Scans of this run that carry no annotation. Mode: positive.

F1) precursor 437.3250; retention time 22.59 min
strong (>30%): 90.9768 437.3284
medium (5-30%): 62.0244 177.1113 266.9624 296.8509 302.1312 358.3038 371.2191 383.2196

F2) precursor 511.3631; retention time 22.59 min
strong (>30%): 511.3645
medium (5-30%): 81.0297 90.9761 133.0844 313.2152 355.2567 361.2659 437.2908 443.3431 495.3808

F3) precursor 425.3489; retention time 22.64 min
strong (>30%): 85.0642 86.0945 89.0580 137.0626 179.1427 205.0167 220.9331 325.7692 358.1528 389.2343

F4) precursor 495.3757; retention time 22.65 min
strong (>30%): 365.2805 381.2782 409.7845 495.3778
medium (5-30%): 117.0907 283.1768 320.7990 351.2337 357.1490 363.7889

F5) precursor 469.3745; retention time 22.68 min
strong (>30%): 67.0523 69.0680 80.9476 129.9834 136.9275 165.0897 207.1033 252.1475 356.8094 415.7984

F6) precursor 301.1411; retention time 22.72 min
strong (>30%): 67.0538 84.9570 90.9741 185.0415 224.8416 251.1242
medium (5-30%): 67.0767 69.0666 268.8539 301.1380

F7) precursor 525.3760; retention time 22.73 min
strong (>30%): 353.2299 525.3770
medium (5-30%): 81.0291 89.0585 139.0725 177.1131 225.1733 283.1701 469.9656 493.9826

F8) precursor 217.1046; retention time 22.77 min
strong (>30%): 217.1050
medium (5-30%): 80.9467 86.9566 88.9500 92.0510 95.0197 171.0329
weak (<5%): 95.0588 95.0918 171.0920

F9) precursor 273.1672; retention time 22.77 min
strong (>30%): 88.0736 123.0125 258.2079 273.1657
medium (5-30%): 182.0379 243.0833 256.1861
weak (<5%): 88.1023 88.1222 258.2754

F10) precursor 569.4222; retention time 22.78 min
strong (>30%): 85.1012 208.1176 213.1093 215.1468 455.2009 541.3226 549.1265 549.5142 553.5873 556.5379

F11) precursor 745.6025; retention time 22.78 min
strong (>30%): 89.0586 217.1325 221.1143 372.2543 495.3709 555.7053 624.0183 632.4096 731.4496 739.4417

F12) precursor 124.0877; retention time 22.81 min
strong (>30%): 84.9601 124.0863
medium (5-30%): 83.9379 84.9392
weak (<5%): 83.9655 84.9988 85.0694 87.9892

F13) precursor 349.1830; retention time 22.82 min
strong (>30%): 349.1831
medium (5-30%): 85.0999 90.9762 176.9188 199.8804 221.1170 239.1226
weak (<5%): 127.0027 214.9160 319.1830

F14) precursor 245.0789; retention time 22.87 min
strong (>30%): 64.9767 71.0870 128.9409 141.8990 215.0868 222.8050
medium (5-30%): 93.0094 150.9470 213.1062 214.2138

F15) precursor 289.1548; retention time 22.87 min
strong (>30%): 85.1009 88.0766 90.9773 184.8973 212.8954
medium (5-30%): 85.1191 148.8189 260.1802

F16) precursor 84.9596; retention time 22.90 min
strong (>30%): 84.9596

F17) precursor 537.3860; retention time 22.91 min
strong (>30%): 64.9771 90.9762 133.0848 226.8244 339.2376 350.2029 423.3244 506.2968 529.3264 537.3893

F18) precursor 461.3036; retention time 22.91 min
strong (>30%): 214.9215 320.1997 429.1382 461.3002
medium (5-30%): 172.9207 250.8066 262.9603 309.2719 315.8809 389.2227

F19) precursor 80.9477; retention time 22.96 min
strong (>30%): 60.8594 61.8513 76.4834

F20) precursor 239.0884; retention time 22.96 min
strong (>30%): 84.9591 135.8723 157.8917 161.9146 167.9977 168.9122
medium (5-30%): 137.8819 156.0994 160.0444 200.9421

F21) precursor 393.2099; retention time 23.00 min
strong (>30%): 307.1798 393.2071
medium (5-30%): 80.9449 80.9882 123.9375 195.7821 215.0591 225.1585 285.8159 291.7607

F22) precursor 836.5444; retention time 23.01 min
strong (>30%): 80.9505 167.0680 496.8931 564.6713 612.6458 621.5806 623.5380 628.6195 652.5283 821.6661

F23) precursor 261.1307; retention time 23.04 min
strong (>30%): 261.1305
medium (5-30%): 75.0445 82.9437 151.9205 191.9111 250.8150
weak (<5%): 143.8690 151.8466 156.8892 251.0417

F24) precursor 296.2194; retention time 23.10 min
strong (>30%): 90.9752 113.9619 264.1181
medium (5-30%): 126.9750 132.8897 176.1521 220.9146 234.8835 251.2081 256.8953

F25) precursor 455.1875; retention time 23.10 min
strong (>30%): 80.9495 160.0754 298.9137 339.8078 342.7080 421.6984 455.1876
medium (5-30%): 224.8117 340.7754 425.8010

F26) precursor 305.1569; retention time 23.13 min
strong (>30%): 90.9756 305.1578
medium (5-30%): 72.0814 84.9613 112.9551 132.0678 138.9643 178.1207 235.8873 244.9999

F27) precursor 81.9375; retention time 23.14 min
strong (>30%): 81.9390
medium (5-30%): 69.9726

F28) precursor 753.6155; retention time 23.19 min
strong (>30%): 114.0310 290.8931 681.5974 704.5474 714.5499 725.1605
medium (5-30%): 546.6313 667.6326 670.7272 733.5369

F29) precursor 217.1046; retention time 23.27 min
strong (>30%): 72.0428 96.9624 101.0596 114.9682 128.8697 155.9602 172.8615 186.8350 217.1053
medium (5-30%): 68.9177

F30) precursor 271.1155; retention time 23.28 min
strong (>30%): 136.0597 210.0907 226.9071
medium (5-30%): 73.9456 185.8013 194.8822 210.1572
weak (<5%): 171.1000 226.9720

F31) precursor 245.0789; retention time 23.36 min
strong (>30%): 126.9719 136.9330 155.0009
medium (5-30%): 136.9643 184.8605 225.1231 233.2176

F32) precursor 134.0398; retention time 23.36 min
strong (>30%): 60.9852 62.9823 64.9769 75.0031 95.0069 118.9202 119.0334
medium (5-30%): 80.9459 91.9031 92.9013

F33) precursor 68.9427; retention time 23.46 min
strong (>30%): 63.9246
weak (<5%): 63.9539

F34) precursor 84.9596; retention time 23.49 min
strong (>30%): 61.9252 79.9420
medium (5-30%): 79.9768 82.8813
weak (<5%): 79.9894

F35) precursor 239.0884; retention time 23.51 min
strong (>30%): 70.9409 72.9361 134.9092 138.8663 151.9195 157.8985 212.1018 213.8929 223.8481
medium (5-30%): 137.9614

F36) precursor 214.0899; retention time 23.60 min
strong (>30%): 85.9449 96.9612 101.9397
medium (5-30%): 97.0310 111.0432 124.9533 128.9846 142.8863 158.0235 202.8746

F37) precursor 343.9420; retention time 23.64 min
strong (>30%): 125.0075 136.0603 175.0543 204.8918 206.8187 270.8661 308.8100 325.8818 326.8474
medium (5-30%): 278.8000

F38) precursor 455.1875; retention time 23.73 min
strong (>30%): 267.7597 383.7548 404.7910
medium (5-30%): 275.3386 360.3882 360.7674 361.2433 374.7901 398.7919 408.7957

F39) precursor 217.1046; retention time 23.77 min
strong (>30%): 72.9382 96.9610 136.9279 155.0700
medium (5-30%): 111.0435 113.8689 127.0727 137.9628 172.8624 184.8654

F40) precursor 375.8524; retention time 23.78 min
strong (>30%): 84.9577 269.8150 269.8378 318.2598
medium (5-30%): 197.0018 267.8400 271.8456 351.1117 367.2123
weak (<5%): 360.2932

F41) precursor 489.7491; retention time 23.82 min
strong (>30%): 69.0711 136.0601 164.0564 343.8879 432.7690 462.7904
medium (5-30%): 138.8496 253.1184 332.8045 472.6850

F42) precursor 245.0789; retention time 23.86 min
strong (>30%): 113.9070 165.9173 188.9035 209.8723 209.8985 229.8690 237.8785
medium (5-30%): 142.9169 160.9278 235.7915

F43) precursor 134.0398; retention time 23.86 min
strong (>30%): 60.9866 64.9273 64.9768 75.0009 92.9014 107.0740 118.9215 119.0349
medium (5-30%): 70.0637 93.0572

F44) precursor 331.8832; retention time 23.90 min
strong (>30%): 136.0620 152.0557 248.8260 290.8134 300.1214
medium (5-30%): 196.8472 246.8826 273.2240 290.9048 300.1547

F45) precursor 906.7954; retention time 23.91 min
strong (>30%): 136.0592 414.6510
medium (5-30%): 70.9669 94.9635 124.9907 352.7244 527.4491 797.0360 839.4695 873.4901

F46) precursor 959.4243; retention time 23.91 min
strong (>30%): 500.0432 766.5288 874.2527 902.8543 914.4106 941.4863 942.3759
medium (5-30%): 239.2842 622.3217 924.7786

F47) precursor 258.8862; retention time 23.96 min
strong (>30%): 129.8789 141.9200 169.9115 170.8660 173.8739 202.8896 205.9189 213.2213 217.8751
medium (5-30%): 229.0084

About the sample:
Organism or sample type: Homo sapiens
Acquired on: 6540 Q-TOF LC/MS
Time: 16 h
Treatment: unstimulated control
Material: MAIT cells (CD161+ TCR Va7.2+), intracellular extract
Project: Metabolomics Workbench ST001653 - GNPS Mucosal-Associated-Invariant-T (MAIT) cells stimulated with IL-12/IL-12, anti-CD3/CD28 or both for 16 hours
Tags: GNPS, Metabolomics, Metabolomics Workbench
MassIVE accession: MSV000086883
